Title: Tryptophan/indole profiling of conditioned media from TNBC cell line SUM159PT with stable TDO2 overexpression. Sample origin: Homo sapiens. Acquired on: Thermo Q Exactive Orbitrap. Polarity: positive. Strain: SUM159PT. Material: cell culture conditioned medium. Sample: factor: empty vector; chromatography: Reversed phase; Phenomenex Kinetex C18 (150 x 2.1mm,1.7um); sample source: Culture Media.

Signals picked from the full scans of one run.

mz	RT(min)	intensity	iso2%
490.651	0.65	4.1e5	-
488.654	0.65	3.9e5	-
434.690	0.65	3.8e5	-
428.699	0.65	3.5e5	-
102.055	0.65	3.5e5	-
728.750	0.65	3.2e5	-
441.151	0.65	3.1e5	-
492.648	0.65	3.1e5	-
548.610	0.65	3.1e5	-
142.901	0.65	3.0e5	-
550.880	0.65	2.9e5	-
122.027	0.65	2.8e5	-
248.998	0.65	2.8e5	-
380.998	0.65	2.6e5	-
388.711	0.65	2.4e5	-
438.957	0.65	2.3e5	-
603.203	0.65	2.3e5	-
132.065	0.65	2.3e5	-
306.957	0.65	2.2e5	-
492.845	0.65	2.1e5	-
496.839	0.65	2.0e5	-
390.708	0.65	2.0e5	-
546.613	0.65	2.0e5	-
104.071	0.65	1.8e5	-
385.174	0.65	1.7e5	-
446.670	0.65	1.7e5	-
456.719	0.65	1.6e5	-
214.836	0.65	1.5e5	-
106.111	0.65	1.5e5	-
462.983	0.65	1.5e5	-
257.949	0.65	1.4e5	-
556.871	0.65	1.4e5	-
436.883	0.65	1.3e5	-
396.764	0.65	1.3e5	-
625.185	0.65	1.3e5	-
552.800	0.65	1.3e5	-
483.019	0.65	1.2e5	-
376.779	0.65	1.1e5	-
328.756	0.65	1.1e5	-
578.900	0.65	1.1e5	-
154.880	0.65	1.0e5	-
129.102	0.65	9.2e4	-
615.103	0.65	8.7e4	-
532.045	0.65	7.9e4	-
234.983	0.65	7.6e4	-
116.034	0.65	6.1e4	-
258.110	0.65	4.5e5	-
378.925	0.65	4.4e5	-
280.847	0.65	4.0e5	-
271.964	0.65	3.9e5	-
84.044	0.65	3.8e5	-
460.986	0.65	3.5e5	-
178.009	0.65	3.4e5	-
494.842	0.65	3.1e5	-
463.132	0.65	3.0e5	-
104.112	0.65	2.9e5	-
258.865	0.65	2.9e5	-
282.844	0.65	2.9e5	-
342.205	0.65	2.6e5	-
224.885	0.65	2.3e5	-
518.945	0.65	2.0e5	-
260.862	0.65	2.0e5	-
152.032	0.65	1.9e5	-
116.066	0.65	1.9e5	-
380.922	0.65	1.8e5	-
520.942	0.65	1.7e5	-
398.761	0.65	1.6e5	-
308.954	0.65	1.6e5	-
249.982	0.65	1.5e5	-
298.179	0.65	1.5e5	-
429.138	0.65	1.5e5	-
316.823	0.65	1.4e5	-
407.157	0.65	1.4e5	-
452.104	0.65	1.4e5	-
329.923	0.65	1.4e5	-
318.821	0.65	1.3e5	-
331.920	0.65	1.2e5	-
263.026	0.65	1.2e5	-
243.183	0.65	1.2e5	-
538.980	0.65	1.2e5	-
540.977	0.65	1.1e5	-
474.086	0.65	1.0e5	-
142.047	0.65	9.5e4	-
612.755	0.65	9.2e4	-
458.716	0.65	9.1e4	-
233.063	0.65	8.8e4	-
554.797	0.65	8.5e4	-
434.737	0.65	8.4e4	-
221.988	0.65	7.9e4	-
641.126	0.65	6.7e4	-
137.071	0.66	5.6e5	-
180.904	0.66	2.4e5	-
263.007	0.66	2.2e5	-
425.060	0.66	2.2e5	-
481.022	0.66	1.8e5	-
310.999	0.66	9.7e4	-
221.186	0.66	9.6e4	-
198.085	0.66	7.3e4	-
352.164	0.67	4.2e5	-
170.042	0.67	4.1e5	-
